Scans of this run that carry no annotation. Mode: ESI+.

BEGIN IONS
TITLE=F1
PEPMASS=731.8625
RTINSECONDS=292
276.8864 15
359.9239 15
360.9290 20
361.9192 33
376.9492 75
377.9499 24
378.9442 100
379.9442 21
380.9420 20
403.9612 20
405.9615 16
651.9071 20
701.8108 13
729.8336 29
END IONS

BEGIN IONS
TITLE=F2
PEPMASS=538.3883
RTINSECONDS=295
95.0874 17
107.9662 10
109.0986 11
113.0986 11
127.1099 16
132.1007 100
133.1025 24
146.1154 34
152.1120 11
163.1508 13
217.1593 11
219.1365 19
238.1436 12
335.0315 10
END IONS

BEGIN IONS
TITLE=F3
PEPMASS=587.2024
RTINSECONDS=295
109.1021 100
127.0760 86
164.9105 86
176.1308 89
177.1333 96
197.1283 89
350.8930 87
374.1105 93
399.3076 97
454.2624 93
518.9832 89
526.2081 94
567.8469 97
584.2736 96
END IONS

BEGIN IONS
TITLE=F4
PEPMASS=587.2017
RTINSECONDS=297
109.1000 65
146.1145 77
220.1605 67
282.9474 76
336.1718 75
348.0727 79
349.2991 79
371.2289 65
384.2522 70
436.1390 65
440.2802 68
510.0537 76
534.4484 67
584.3215 100
END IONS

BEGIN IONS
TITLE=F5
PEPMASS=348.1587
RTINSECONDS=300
100.1117 7
101.0155 8
101.9478 7
113.0281 7
119.0888 7
127.0337 8
130.0847 100
131.0891 12
137.0922 8
157.0677 7
214.0464 11
223.1352 6
235.1089 7
254.1875 7
END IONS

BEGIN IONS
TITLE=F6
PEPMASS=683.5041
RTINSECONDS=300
107.0867 19
132.0999 43
146.1174 100
259.2384 19
263.1624 17
480.2741 19
516.3638 19
520.3636 68
521.3717 33
522.3660 25
534.3799 95
535.3774 58
665.4734 55
667.4765 18
END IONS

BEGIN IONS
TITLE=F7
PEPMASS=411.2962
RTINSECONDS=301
97.0645 16
114.1267 96
138.9793 15
156.1009 100
197.1116 14
201.1614 14
239.0223 18
248.9698 13
252.0695 15
254.1783 14
254.9276 18
288.1232 13
293.0901 15
325.1890 15
END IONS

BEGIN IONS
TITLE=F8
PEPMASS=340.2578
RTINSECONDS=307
93.0715 25
100.1119 71
111.0796 24
130.0859 22
132.1033 39
139.1088 23
146.1165 100
163.1468 26
187.1075 30
191.1445 19
195.1189 17
199.1482 17
203.1195 16
253.0880 17
END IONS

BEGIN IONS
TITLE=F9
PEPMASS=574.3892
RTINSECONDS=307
83.0888 67
146.0662 68
150.0618 69
168.0962 71
217.9456 75
240.1807 68
271.1520 69
340.2568 80
401.8891 72
413.0370 100
423.1166 75
551.1138 80
560.3471 85
561.7883 69
END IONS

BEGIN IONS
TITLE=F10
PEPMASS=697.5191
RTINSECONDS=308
123.1138 11
146.1164 34
191.1386 12
205.1607 11
262.0851 12
331.2126 11
361.2309 13
406.2970 11
490.3789 13
516.3516 11
534.3790 100
535.3811 35
588.2482 11
679.4871 28
END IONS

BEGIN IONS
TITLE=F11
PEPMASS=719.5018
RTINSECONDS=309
164.1164 73
227.1665 69
249.1107 69
359.1120 77
363.1854 79
366.8813 100
405.2026 68
446.8689 73
550.3175 71
560.8158 85
575.3783 71
585.3412 68
672.3682 68
673.3904 89
END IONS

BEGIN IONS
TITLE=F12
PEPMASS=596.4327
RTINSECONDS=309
100.1106 14
104.1131 7
109.0994 11
113.0987 8
125.0593 7
137.0571 7
146.1166 100
147.0825 7
147.1180 11
163.1469 7
181.1551 8
188.1101 7
218.1302 7
237.1142 7
END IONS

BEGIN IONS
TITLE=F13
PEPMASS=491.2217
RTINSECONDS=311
140.0180 30
178.0847 77
195.1074 52
196.0952 81
221.1263 100
222.1298 30
237.0934 36
264.1292 35
363.1458 57
391.1440 38
448.1690 43
473.1971 80
474.1874 43
489.3445 31
END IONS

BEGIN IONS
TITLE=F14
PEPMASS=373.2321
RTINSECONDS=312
115.0833 41
136.9200 22
146.1164 100
148.1082 34
181.0803 25
196.1285 34
212.1492 21
281.1724 24
284.9090 23
302.1503 23
355.1819 35
362.2190 23
371.1787 35
371.2631 22
END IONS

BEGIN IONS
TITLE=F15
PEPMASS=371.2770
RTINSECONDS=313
91.0531 18
98.0730 19
116.0740 27
146.1152 100
148.1108 61
149.0977 19
160.0801 21
161.1293 32
177.9578 19
242.0933 21
262.1762 19
265.0222 21
300.9511 22
311.1956 27
END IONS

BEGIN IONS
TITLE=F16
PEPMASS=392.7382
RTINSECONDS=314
119.0866 16
148.1104 22
149.1127 44
151.1094 17
155.8183 16
184.0573 16
190.1331 15
196.1304 100
273.9972 17
318.0961 15
343.6608 14
377.2094 26
378.2251 16
389.1128 17
END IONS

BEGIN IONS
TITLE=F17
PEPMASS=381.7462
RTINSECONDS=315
98.0587 74
115.0863 25
143.0791 16
148.1106 59
160.1074 30
182.1195 32
194.1186 17
196.1318 100
197.1336 19
205.1523 14
288.1882 26
288.6920 27
290.1718 43
308.1833 25
END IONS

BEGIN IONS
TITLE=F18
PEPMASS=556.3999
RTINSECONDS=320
100.1106 49
146.1159 100
147.1220 16
153.1247 23
190.0399 17
357.2591 16
393.2737 16
410.9443 17
426.3526 17
433.4874 17
453.1517 16
453.2958 17
538.3778 29
539.3692 30
END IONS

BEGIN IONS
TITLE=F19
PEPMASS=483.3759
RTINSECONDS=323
137.1090 8
142.1579 9
145.0666 8
185.1312 8
197.2025 12
237.0821 8
259.1400 8
281.2567 100
283.1458 8
339.2413 12
364.2116 9
451.3333 40
452.3370 27
481.2606 14
END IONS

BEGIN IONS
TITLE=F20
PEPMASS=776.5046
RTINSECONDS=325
93.0583 11
148.1138 10
196.1318 100
197.1334 35
210.1493 76
211.1550 12
319.1308 10
329.1345 12
383.2162 11
418.8746 11
527.1822 10
666.0127 12
759.4556 62
760.4617 31
END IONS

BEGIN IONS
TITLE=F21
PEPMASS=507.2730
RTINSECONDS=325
137.0903 46
146.1218 39
153.0487 41
158.9897 43
168.0849 36
201.1251 36
229.1967 47
239.0936 37
337.1953 38
368.8716 47
370.1761 45
488.4244 100
488.4999 44
491.2548 41
END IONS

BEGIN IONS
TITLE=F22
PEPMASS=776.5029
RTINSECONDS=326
130.0914 16
148.1142 20
167.1086 13
185.1287 14
196.1305 100
197.1290 23
210.1471 70
430.2545 13
449.8716 13
501.1324 17
502.8849 13
641.2150 14
759.4504 83
760.4622 39
END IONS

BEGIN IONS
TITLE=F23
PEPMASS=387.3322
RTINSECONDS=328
97.0686 17
115.0850 100
116.0690 30
135.0796 16
148.1100 21
176.0517 19
197.1005 16
203.1705 16
218.0867 15
222.1852 16
269.0815 15
309.0919 20
352.2926 17
370.2892 22
END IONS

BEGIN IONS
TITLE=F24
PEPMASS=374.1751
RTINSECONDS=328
112.0276 10
119.0497 11
122.0960 9
130.0854 100
130.1124 13
134.9709 9
139.0356 10
192.0922 9
193.0560 9
210.1339 12
221.1807 9
260.0373 13
309.0709 10
323.0351 10
END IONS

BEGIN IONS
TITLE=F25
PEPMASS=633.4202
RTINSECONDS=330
148.1085 100
149.0999 24
149.1270 22
151.0727 24
201.1556 19
207.1383 22
270.0321 28
343.1407 19
355.1858 23
358.2342 20
443.0449 21
450.2498 24
485.1060 23
631.3831 20
END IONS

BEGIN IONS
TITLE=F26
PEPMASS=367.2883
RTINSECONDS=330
197.1994 90
198.2023 15
281.2575 100
282.2600 23
283.2186 12
END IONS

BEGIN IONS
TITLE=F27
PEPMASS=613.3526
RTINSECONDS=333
146.1141 73
165.1047 47
183.1161 51
255.1648 50
330.6733 54
341.1763 100
341.2262 48
355.1106 45
371.1809 64
400.8717 47
473.2531 67
481.2556 86
511.2532 89
571.2648 47
END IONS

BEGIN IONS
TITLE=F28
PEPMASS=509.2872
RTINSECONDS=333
115.0535 65
190.0342 68
215.1222 60
250.0950 56
254.1177 61
255.1212 63
259.0789 75
281.1524 67
290.0924 57
293.1000 73
313.2129 63
363.1401 58
420.2185 73
506.3341 100
END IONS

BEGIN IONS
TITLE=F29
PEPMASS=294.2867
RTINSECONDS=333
111.0795 21
112.0822 22
126.0951 18
132.0846 20
134.9267 18
137.1295 20
147.9650 22
149.1318 20
151.1289 18
165.0484 22
192.9949 21
215.0930 19
276.2664 100
277.2705 43
END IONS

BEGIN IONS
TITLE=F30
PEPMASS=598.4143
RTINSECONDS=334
109.1020 17
132.1005 100
153.0540 21
159.1144 10
187.1454 11
243.1392 19
262.1543 13
269.2257 14
279.1583 22
345.2800 13
371.2500 16
389.2735 17
520.3616 42
580.3928 51
END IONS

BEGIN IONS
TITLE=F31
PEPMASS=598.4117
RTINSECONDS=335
132.1003 100
133.1025 26
159.1145 16
245.1902 16
261.1433 29
279.1533 15
345.2740 14
389.2644 13
442.9979 12
520.3652 13
531.3691 12
580.3836 23
581.3942 22
582.3762 16
END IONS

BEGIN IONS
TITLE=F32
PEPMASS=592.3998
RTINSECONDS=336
135.0562 41
146.1188 49
167.0898 47
179.1012 42
275.1512 54
283.2217 41
391.2431 45
431.2642 100
447.2648 72
465.6750 44
509.2758 54
531.3925 66
549.2955 41
574.3760 63
END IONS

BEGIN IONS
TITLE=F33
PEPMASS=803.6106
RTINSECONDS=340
291.1965 68
333.2324 50
335.2131 43
437.2018 54
499.4263 46
599.4927 56
617.5061 41
618.4995 100
635.4999 96
635.5615 41
653.5051 66
654.5164 52
671.5139 67
672.5253 44
END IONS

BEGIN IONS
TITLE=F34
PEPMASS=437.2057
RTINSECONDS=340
105.0782 75
121.0647 72
132.0894 71
218.0457 100
225.1827 70
241.1008 80
265.1880 91
279.1509 95
289.1344 95
303.1135 72
304.1226 72
309.1585 79
351.0724 81
394.1547 72
END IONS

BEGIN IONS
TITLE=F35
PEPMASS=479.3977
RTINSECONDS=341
116.0703 70
158.0810 27
176.1442 21
179.0644 21
184.0710 56
189.0865 22
231.1045 21
236.1531 21
258.1058 22
345.3457 25
420.3096 100
422.3189 31
427.1959 21
459.2777 22
END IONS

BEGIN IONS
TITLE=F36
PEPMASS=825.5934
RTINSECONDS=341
181.0834 76
191.0648 84
241.0606 100
274.1096 86
343.1855 84
424.8995 89
467.2408 86
500.8284 81
577.8409 81
585.1501 76
590.7383 89
643.2080 84
644.2070 82
676.0700 81
END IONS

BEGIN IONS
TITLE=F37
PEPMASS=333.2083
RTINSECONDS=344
107.0879 16
111.0232 11
112.0227 13
135.1131 13
140.0496 12
152.0518 34
153.0588 100
154.0637 17
157.1029 15
164.0501 13
166.0661 19
206.0979 18
246.1301 22
288.1751 40
END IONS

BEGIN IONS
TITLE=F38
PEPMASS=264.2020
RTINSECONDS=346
91.0556 32
93.0744 31
105.0701 43
107.0486 26
107.0861 53
108.0198 18
109.0631 29
117.0702 29
119.0855 43
120.0864 18
128.1079 18
131.0861 30
142.0856 100
191.1720 18
END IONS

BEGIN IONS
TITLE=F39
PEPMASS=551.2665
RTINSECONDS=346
109.1001 9
149.0197 16
230.9920 12
249.0016 16
285.2457 10
286.1741 30
325.2328 100
326.2374 20
341.0515 10
374.1723 8
383.2943 9
407.1688 9
549.2605 16
549.2933 10
END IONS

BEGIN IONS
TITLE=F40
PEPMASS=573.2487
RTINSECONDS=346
142.0153 42
170.9947 47
189.0098 45
195.1356 40
195.9566 39
220.1459 41
261.1457 48
270.9816 100
274.2248 39
293.0562 83
311.1808 44
379.3061 44
479.2679 43
515.2723 42
END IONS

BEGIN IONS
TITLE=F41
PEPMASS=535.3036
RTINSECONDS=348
105.0679 55
107.9660 61
149.0931 65
151.1511 61
190.9464 59
205.0927 69
262.9240 100
295.1483 71
329.1555 61
397.2147 59
426.8994 59
440.0593 56
455.2939 58
461.0534 61
END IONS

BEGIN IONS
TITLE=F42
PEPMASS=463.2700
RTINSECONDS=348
117.0322 14
124.9980 15
172.0350 40
186.0507 46
212.0663 30
213.0712 20
244.0729 17
246.1043 14
246.1800 28
271.0925 14
274.1767 100
306.1199 17
312.1323 14
356.2042 54
END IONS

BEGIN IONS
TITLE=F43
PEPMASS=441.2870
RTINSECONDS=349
107.0498 14
112.0748 100
135.0885 14
151.0725 14
163.0702 14
177.0033 15
197.0749 22
214.1191 15
250.1641 14
300.7473 16
329.0971 14
379.1930 15
386.3183 15
439.1822 14
END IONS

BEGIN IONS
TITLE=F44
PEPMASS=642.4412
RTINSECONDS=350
104.0711 29
123.0808 19
333.1742 22
425.3065 18
467.3055 34
485.3224 24
503.3411 34
504.3834 22
573.2230 23
606.3980 82
607.3992 35
608.3979 46
624.4056 100
625.4174 78
END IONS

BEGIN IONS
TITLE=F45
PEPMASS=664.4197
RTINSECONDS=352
259.0890 57
308.9312 54
323.1355 61
336.8880 54
373.1954 66
404.0947 57
409.1473 61
499.8713 67
524.3249 66
562.3333 74
573.2408 63
603.3967 100
620.4153 70
635.2757 70
END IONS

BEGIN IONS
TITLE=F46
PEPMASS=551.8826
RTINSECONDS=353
107.0470 4
136.0492 10
147.0677 5
184.9581 5
186.9577 6
216.9665 7
226.9929 14
228.9910 13
278.8838 5
305.9118 22
307.9095 100
308.9117 12
309.9073 48
347.9037 5
END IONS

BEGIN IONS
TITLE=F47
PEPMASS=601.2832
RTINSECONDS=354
97.0666 27
104.1052 23
135.1235 25
233.1632 22
252.1421 21
303.9280 21
341.0581 20
375.2489 100
376.2522 47
377.2506 32
534.3382 21
535.2911 46
599.2690 21
599.4150 30
END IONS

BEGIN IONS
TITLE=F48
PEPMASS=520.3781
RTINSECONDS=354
107.9649 57
144.0979 100
149.0078 54
214.0843 60
218.0864 63
236.1483 67
264.0899 67
279.2734 72
301.1756 71
304.1151 60
421.2350 61
433.3277 66
439.2283 61
442.3579 57
END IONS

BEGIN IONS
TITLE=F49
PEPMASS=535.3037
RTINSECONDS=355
104.1082 100
110.9704 30
132.1016 47
165.0484 29
173.1011 29
219.1722 28
236.1293 33
292.1128 30
367.2400 32
383.0981 29
419.2562 33
429.1924 29
492.2506 29
533.3368 29
END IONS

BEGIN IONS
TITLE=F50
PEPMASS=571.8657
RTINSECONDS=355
130.0477 66
150.1396 60
158.9941 100
221.1508 62
221.9951 66
238.9266 60
259.2096 59
293.0464 97
309.1719 68
381.0946 60
385.2709 59
445.2173 72
475.5058 64
569.2736 74
END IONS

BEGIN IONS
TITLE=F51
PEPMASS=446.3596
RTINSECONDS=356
128.9878 32
137.0387 31
145.0624 30
156.0320 32
211.2020 28
225.0600 30
236.1473 100
238.1522 32
247.2173 35
285.2435 70
378.1942 32
402.2798 33
419.3013 28
429.3306 44
END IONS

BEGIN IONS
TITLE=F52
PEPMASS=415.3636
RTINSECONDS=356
113.0197 12
113.0719 18
114.0543 12
115.0854 100
116.0701 34
116.0891 13
117.0754 14
133.0961 16
141.0615 12
278.9478 12
351.1763 12
361.3204 13
380.3152 18
409.1622 11
END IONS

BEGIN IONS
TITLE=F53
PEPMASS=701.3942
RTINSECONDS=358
177.1681 63
179.1045 54
203.1752 62
243.1418 57
262.9386 63
291.1922 60
340.9368 76
374.9509 67
397.3065 59
412.7423 100
512.9536 62
599.3755 67
609.2877 69
698.5051 69
END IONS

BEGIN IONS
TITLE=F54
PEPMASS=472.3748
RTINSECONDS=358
104.1034 65
120.8744 46
166.9412 50
173.0728 46
231.1350 62
233.1059 54
236.1479 100
245.1818 47
271.1130 46
308.1413 48
359.2064 51
368.3135 51
376.0925 46
470.3006 48
END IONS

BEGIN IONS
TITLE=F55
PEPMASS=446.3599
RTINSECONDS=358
95.0860 5
135.1146 6
144.1014 13
200.1294 9
236.1477 100
237.1516 5
285.2433 8
301.0559 5
310.9008 5
318.2143 5
345.9421 5
364.8806 5
428.3393 18
429.3414 5
END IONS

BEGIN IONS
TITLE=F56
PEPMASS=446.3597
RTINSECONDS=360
102.0564 6
144.1012 17
151.1487 4
162.1138 5
185.0821 4
218.1412 7
236.1474 100
237.1514 14
273.1810 4
285.2360 4
301.1104 5
385.3495 5
428.3367 20
429.3419 13
END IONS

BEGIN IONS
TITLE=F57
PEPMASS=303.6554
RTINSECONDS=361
91.0570 70
107.0869 58
110.0646 61
175.0970 63
178.1333 57
184.0682 61
194.1138 62
207.1643 74
212.2046 78
212.2346 100
240.1058 79
279.1274 59
285.2442 60
288.1757 82
END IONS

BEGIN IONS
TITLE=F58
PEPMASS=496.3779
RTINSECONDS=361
129.0635 44
130.0819 45
144.1029 80
145.1080 43
185.1119 42
214.9182 42
223.0939 47
236.1499 100
315.1994 46
357.1843 44
386.7846 55
428.3440 45
434.2107 82
494.2272 82
END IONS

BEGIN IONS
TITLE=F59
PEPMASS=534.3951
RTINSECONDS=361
100.1119 39
109.1024 16
135.0455 17
137.0970 19
146.1161 100
147.1192 29
153.0526 17
163.1493 18
173.1335 16
197.1284 17
224.1087 19
243.1376 24
389.2687 23
499.3460 17
END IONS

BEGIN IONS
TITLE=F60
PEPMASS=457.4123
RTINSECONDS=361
112.0758 12
116.0706 98
117.0728 8
123.1185 7
158.0801 56
159.0844 7
175.1413 11
265.2588 7
282.2748 6
283.2762 7
380.3158 73
381.3182 16
398.3247 100
399.3294 22
END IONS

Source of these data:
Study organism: Scleractinia
MS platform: maXis
Preparation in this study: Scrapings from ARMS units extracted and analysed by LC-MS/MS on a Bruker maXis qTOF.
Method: maXis qTOF LC-MS
Setting: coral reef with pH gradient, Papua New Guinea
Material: ARMS unit scrapings
Data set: Papua New Guinea pH gradient ARMS
